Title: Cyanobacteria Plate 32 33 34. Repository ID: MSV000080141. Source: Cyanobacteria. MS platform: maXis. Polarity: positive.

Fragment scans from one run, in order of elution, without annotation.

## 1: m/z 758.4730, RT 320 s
191.1078:5 347.1892:4 381.2013:3 387.1087:3 481.2540:25 482.2628:3 517.2348:4 754.5237:7 755.5284:5 758.4739:100

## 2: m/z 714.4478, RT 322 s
172.0932:2 235.1662:3 299.1213:2 391.1991:3 397.2331:2 481.2551:7 482.2604:3 517.2264:3 710.4948:5 711.4938:4 712.3083:2 714.4465:100

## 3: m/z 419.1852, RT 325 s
107.0843:4 119.0483:3 121.0633:2 133.0610:2 135.0810:9 147.0444:10 147.0781:2 149.0594:100 149.1009:3 150.0625:8 161.0587:7 163.0752:5 165.0565:3 271.1335:14 272.1334:4 283.1336:23 284.1394:2 301.1797:3 401.1690:2 419.1834:3

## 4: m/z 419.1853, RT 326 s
135.0807:13 147.0446:11 147.0786:7 149.0591:100 150.0614:11 161.0587:8 165.0555:10 271.1340:27 283.1331:21 284.1335:15 295.1307:7 327.1548:9 417.2430:4 419.1822:11

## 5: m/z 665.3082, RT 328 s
121.0672:4 133.0831:6 135.0794:5 147.0792:8 173.0995:6 233.1915:9 255.0986:9 277.2103:6 453.3049:6 647.4389:5 650.4421:5 661.4353:12 662.4562:26 663.4521:17 663.5234:4 665.3085:100

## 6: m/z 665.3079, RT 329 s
135.0822:7 209.1196:9 255.1049:5 269.1205:9 593.2480:5 619.4010:5 620.4088:9 647.4332:7 661.4492:30 662.4508:72 662.5386:6 663.3704:5 663.4548:28 665.3062:100

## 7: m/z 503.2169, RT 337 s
135.0815:17 147.0788:10 149.0621:4 173.0973:6 191.1082:5 229.0794:8 283.1312:10 361.2312:6 409.1542:6 467.2387:7 468.2479:10 501.2723:12 503.2175:100

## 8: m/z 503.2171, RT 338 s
121.0637:6 135.0807:12 136.0810:8 147.0809:10 209.1128:6 229.0787:16 283.1358:8 410.1526:5 467.2382:8 501.2772:12 503.2132:100

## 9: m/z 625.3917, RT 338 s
135.0815:11 173.0956:9 242.1329:6 309.1696:6 393.9695:5 455.9876:8 475.9921:8 477.9884:9 540.0018:10 541.0075:8 558.0212:8 622.0277:66 622.4426:6 623.0304:18 623.3828:5 625.3889:100

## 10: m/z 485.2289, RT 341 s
119.0474:6 121.0649:8 133.0853:7 135.0773:5 149.0925:6 159.1164:6 165.0910:10 177.1134:15 209.1177:5 221.1386:8 227.1971:6 233.1908:18 235.1294:6 253.1484:5 271.1577:5 277.2167:19 359.2050:67 471.3316:100 472.3299:21 482.2543:12 485.2277:53

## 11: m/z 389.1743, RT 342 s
91.0531:7 105.0704:11 107.0467:9 107.0870:9 119.0490:21 121.0631:8 133.0636:15 135.0793:34 136.0829:14 147.0443:72 148.0485:14 149.0238:16 149.0590:23 163.0719:8 196.0878:6 198.1053:11 211.1086:7 223.1125:9 225.0899:9 241.1218:29 255.1007:51 256.1045:12 267.1001:33 269.1165:45 270.1203:16 372.2115:8 387.2042:8 389.1729:100

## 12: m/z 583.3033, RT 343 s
107.0453:4 112.9993:10 135.0810:14 136.0824:6 161.0933:4 169.0614:7 170.0652:4 191.1086:4 209.1150:4 243.1110:3 265.1789:17 266.1817:9 303.0998:4 319.1307:5 569.3002:3 581.3661:100 583.3083:3

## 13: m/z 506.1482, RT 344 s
107.0479:5 116.0541:10 135.0812:8 156.1360:6 172.1154:29 227.0857:11 241.1164:7 370.0975:26 503.2845:8 504.2647:7 506.1471:100

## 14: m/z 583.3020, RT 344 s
113.0000:17 131.1065:2 135.0449:2 135.0800:21 136.0507:3 136.0847:2 161.0963:5 169.0609:6 173.0936:5 191.1080:5 241.1181:2 265.1789:21 266.1826:3 271.1524:4 359.1620:3 361.2413:3 581.3639:100 583.3010:6

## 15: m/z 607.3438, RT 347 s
155.0723:4 191.0843:3 196.1105:3 227.2040:3 349.2060:3 361.2344:10 367.2072:5 605.2838:11 607.3441:100

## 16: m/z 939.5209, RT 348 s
389.1722:3 481.2550:100 482.2577:34 482.3456:3 483.2589:5 485.2296:15 486.2356:4 487.2272:2

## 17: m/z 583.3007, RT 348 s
113.0008:10 135.0436:8 135.0798:17 155.0697:11 156.0722:5 169.0651:9 173.0859:4 223.1430:4 241.1429:12 265.1793:14 319.1364:4 327.2173:14 328.2249:6 481.2770:9 482.2741:10 517.1942:4 581.2448:5 581.3655:100

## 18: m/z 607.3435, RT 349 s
227.1986:5 302.0963:4 361.2401:5 365.1404:4 367.2016:6 521.2621:3 604.3060:4 605.2344:3 605.2865:9 607.3435:100

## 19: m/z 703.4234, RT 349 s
135.0816:9 149.0427:6 173.1316:6 267.1056:8 361.2353:49 362.2363:13 365.1365:15 493.2811:10 701.2877:7 703.4215:100

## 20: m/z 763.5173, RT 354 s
121.0613:5 133.0647:7 135.0789:18 209.1160:12 493.2615:5 759.5620:8 760.5674:8 761.4301:4 761.5099:7 763.5165:100

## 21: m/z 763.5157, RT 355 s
173.1014:4 209.1169:5 283.1078:6 313.1726:6 361.2409:5 493.2508:5 721.4910:4 759.5588:5 761.3156:4 763.5150:100

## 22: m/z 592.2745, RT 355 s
135.0811:28 191.1044:13 229.0800:20 327.1607:22 361.2371:55 362.2413:19 589.2523:13 589.3155:13 589.3900:16 590.3097:25 592.2739:100

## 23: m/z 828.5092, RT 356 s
135.0824:10 173.0965:6 191.1085:21 221.1174:8 265.1807:8 266.1851:8 294.1593:5 433.2498:6 438.2599:5 481.2503:6 601.3450:8 644.3866:12 647.3629:47 648.3679:25 649.3813:9 732.4159:16 733.4235:8 733.5065:6 734.4240:5 743.4528:41 743.5622:6 744.4675:25 745.4561:7 828.5074:100

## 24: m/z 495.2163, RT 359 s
121.0661:9 133.0625:6 135.0812:11 149.0229:23 173.0610:6 173.0976:8 223.0594:10 227.0823:25 237.0909:8 239.1058:12 241.0856:8 241.1237:8 253.0910:10 255.1378:7 257.2119:22 258.2160:8 267.1010:8 313.2719:9 343.1352:13 357.1471:6 361.1493:13 389.1732:8 405.2350:8 480.2645:8 493.1993:7 493.2312:8 493.3118:100 495.2159:54

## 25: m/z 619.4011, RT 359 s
208.9648:19 241.1197:15 247.9287:14 331.9586:26 361.2406:16 389.1737:21 393.9655:26 413.9757:21 455.9833:17 475.9923:35 477.9895:25 540.0054:64 541.0078:15 558.0127:36 616.4539:19 617.3079:13 617.3699:13 619.4004:100

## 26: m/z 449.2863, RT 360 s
107.0480:2 127.0362:4 135.0798:16 136.0864:4 156.0730:3 157.1057:1 188.0642:2 191.1061:1 199.0940:4 222.1218:1 227.0831:8 228.0908:2 229.0817:3 265.1796:2 337.1593:3 447.2316:1 449.2870:100

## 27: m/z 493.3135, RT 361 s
105.0325:10 107.0469:5 121.0687:5 135.0799:21 147.0406:10 196.0891:9 209.1153:18 227.0825:12 240.1183:12 249.1110:5 253.1252:5 255.1039:12 265.1785:13 267.1022:6 269.1170:9 313.2723:19 331.2821:7 343.1360:9 493.3128:100

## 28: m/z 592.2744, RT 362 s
136.0809:10 148.0780:6 279.1594:10 282.1305:5 323.0941:8 335.1251:13 336.1309:8 361.2397:12 588.7548:10 589.3141:27 589.7711:5 590.3146:31 592.2723:100

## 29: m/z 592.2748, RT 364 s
135.0825:19 227.2036:7 229.0788:12 279.1518:18 280.1564:7 335.1247:86 336.1251:36 342.1046:7 589.3192:22 589.7523:11 590.3185:11 592.2736:100

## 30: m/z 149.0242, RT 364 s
121.0282:17 149.0231:100

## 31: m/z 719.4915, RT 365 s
135.0805:4 209.1114:2 335.1266:3 343.1493:2 716.5298:2 719.4900:100

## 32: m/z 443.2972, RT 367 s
135.0802:10 149.0233:15 150.0246:12 193.0490:22 194.0592:3 209.1157:8 221.1163:9 231.0993:4 275.1272:7 283.0940:7 284.0992:4 315.1822:4 341.0656:8 342.0726:4 359.0735:15 360.0756:5 423.1456:12 424.1375:5 427.3111:4 441.1540:19 443.2977:100

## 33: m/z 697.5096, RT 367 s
100.0852:6 157.1223:100 158.1258:26 159.0858:6 175.1313:9 215.1640:62 216.1654:14 227.1980:6 233.1727:14 273.2040:10 291.2142:10 331.2491:9 343.1453:12 375.2473:7 695.2925:5 697.5052:7

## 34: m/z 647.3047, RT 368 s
121.0648:3 133.0643:9 149.0596:3 241.1215:2 269.1151:9 327.1526:3 335.1256:100 336.1284:20 337.1230:6 343.1497:26 344.1508:7 345.1471:3 389.1739:2

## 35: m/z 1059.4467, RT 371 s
235.0931:3 383.1156:3 469.1857:11 470.1927:3 486.2079:10 487.2148:3 491.1681:93 492.1690:37 493.1751:5 509.1767:100 510.1820:30 511.1857:6 532.1897:4 591.2696:16 592.2717:6 593.2645:3 594.2863:3 1057.5624:2 1059.4451:7

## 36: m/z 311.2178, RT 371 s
91.0536:37 121.0264:5 149.0232:100 150.0273:6 205.0873:17 311.2163:14

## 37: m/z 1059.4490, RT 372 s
235.0999:3 469.1794:5 470.1899:4 486.2067:6 487.2105:5 491.1664:100 492.1707:21 493.0872:6 493.1677:6 509.1770:91 510.1781:27 511.1828:5 551.2280:3 569.2833:5 587.3176:4 591.2694:13 592.2674:7 593.2767:4 1059.4471:7

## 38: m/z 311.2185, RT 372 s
91.0535:13 121.0271:5 149.0228:100 150.0257:9 205.0859:5 225.1227:3 309.2433:3 311.2158:14

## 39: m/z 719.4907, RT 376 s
134.0696:3 135.0805:15 136.0849:5 149.0598:5 163.0766:3 173.0961:6 174.1006:6 175.1106:6 192.1093:4 265.1306:4 281.1310:3 283.1322:6 285.1441:8 286.1546:3 379.2288:5 508.3820:3 581.2493:3 583.2482:4 605.2973:4 715.5411:5 717.3378:25 717.4298:3 719.4886:100

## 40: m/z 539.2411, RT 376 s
122.0655:5 135.0797:12 147.0432:16 147.0806:8 149.0601:100 150.0628:12 161.0572:8 163.0368:7 164.0454:5 165.0548:8 241.1191:8 253.1257:5 255.1383:8 269.1180:18 271.1321:9 283.0878:9 283.1322:15 319.0204:7 335.1252:9 373.1469:6 373.1819:9 391.1896:14 392.1941:6 403.1884:16 537.2220:10 537.2569:8 537.3390:6

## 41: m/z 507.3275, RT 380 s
133.0658:6 135.0806:19 147.0452:10 149.0601:7 177.0910:7 191.1028:12 211.1143:11 223.1117:5 238.0997:15 239.1090:9 241.1268:6 255.1035:6 265.0822:7 267.0978:10 269.1175:7 285.1645:5 325.1842:7 333.1695:6 374.1418:9 375.1579:31 375.2173:7 382.1921:6 389.1746:8 422.2192:9 489.2402:5 507.3290:100

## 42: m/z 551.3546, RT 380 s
107.0486:23 117.0680:6 135.0803:100 136.0821:19 145.0679:7 149.0581:7 163.0734:8 173.0959:70 174.0996:29 215.0912:9 269.1162:5 274.0928:8 283.1060:4 305.1523:4 315.1178:6 325.1806:5 395.2039:8 419.2206:75 420.2247:24 421.2256:8 430.1575:5 457.2358:17 479.2165:5 549.3013:10 551.3559:49

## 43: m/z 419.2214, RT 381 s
133.0659:43 135.0803:100 149.0602:39 269.1189:36 293.1344:29 389.1788:24 419.2189:39

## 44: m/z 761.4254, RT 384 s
107.0497:12 130.1612:5 135.0805:100 136.0852:13 147.0840:7 149.0584:7 173.0961:24 174.1018:8 191.1040:11 209.1179:88 210.1213:10 235.1323:5 253.1424:10 308.1667:4 309.2050:16 310.2074:7 325.1775:36 326.1852:8 375.2486:6 457.2322:16 458.2433:4 493.2592:87 494.2569:41 495.2656:7 593.3477:37 594.3489:23 595.3571:9 761.4238:12

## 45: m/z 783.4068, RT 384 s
105.0671:4 135.0799:6 210.1196:4 375.2494:4 376.2562:4 389.1753:4 431.2033:3 494.2635:4 780.4774:5 781.5286:4 783.4075:100

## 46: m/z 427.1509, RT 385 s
133.0870:6 149.0614:12 159.0797:8 161.0968:9 172.0860:12 173.1315:9 205.1220:100 206.1229:19 239.1447:18 324.3250:46 325.3285:11 384.2137:5 427.1493:21

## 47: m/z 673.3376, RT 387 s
105.0711:5 107.0496:16 121.0648:9 131.0499:5 133.0645:40 135.0803:100 136.0830:9 145.0650:6 147.0810:7 159.0799:5 161.0944:5 173.0948:27 181.0859:6 191.1073:15 209.1171:35 221.1156:13 325.1800:88 326.1829:18 327.1942:19 337.1797:4 355.1944:7 389.1962:15 493.2577:9 494.2606:5 505.2584:29 506.2609:8 637.3141:6 673.3334:21

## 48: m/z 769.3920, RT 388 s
135.0803:8 209.1157:4 499.2613:5 769.3929:100

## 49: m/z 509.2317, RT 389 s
107.0482:9 121.0632:16 135.0805:56 147.0437:65 193.1010:17 211.1091:12 225.1245:10 227.0828:14 237.0892:14 239.1062:34 241.1232:11 242.1268:11 253.1202:14 255.1015:25 267.1021:28 269.1149:11 347.1641:11 375.1583:100 376.1592:31 387.1588:26 403.1569:9 405.1701:29 406.1760:16 481.2361:31 482.2436:9 495.2157:21 507.3298:9 509.2286:58

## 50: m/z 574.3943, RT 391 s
107.0485:3 135.0805:39 136.0828:3 145.0661:2 173.0970:23 175.1111:5 191.1074:8 209.1173:2 235.1315:4 253.1412:9 277.2137:3 305.1574:3 309.2060:100 310.2074:15 471.3260:3 571.3234:4 572.3267:6 574.3970:9

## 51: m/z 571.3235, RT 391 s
107.0473:6 133.0868:8 135.0801:63 136.0841:12 147.0781:8 149.0636:7 191.1039:10 209.1224:7 223.1191:6 234.1961:6 253.1391:8 285.1455:11 309.2033:9 371.2267:7 471.3365:9 541.3154:10 553.4427:8 554.4294:6 569.2944:21 571.3240:100
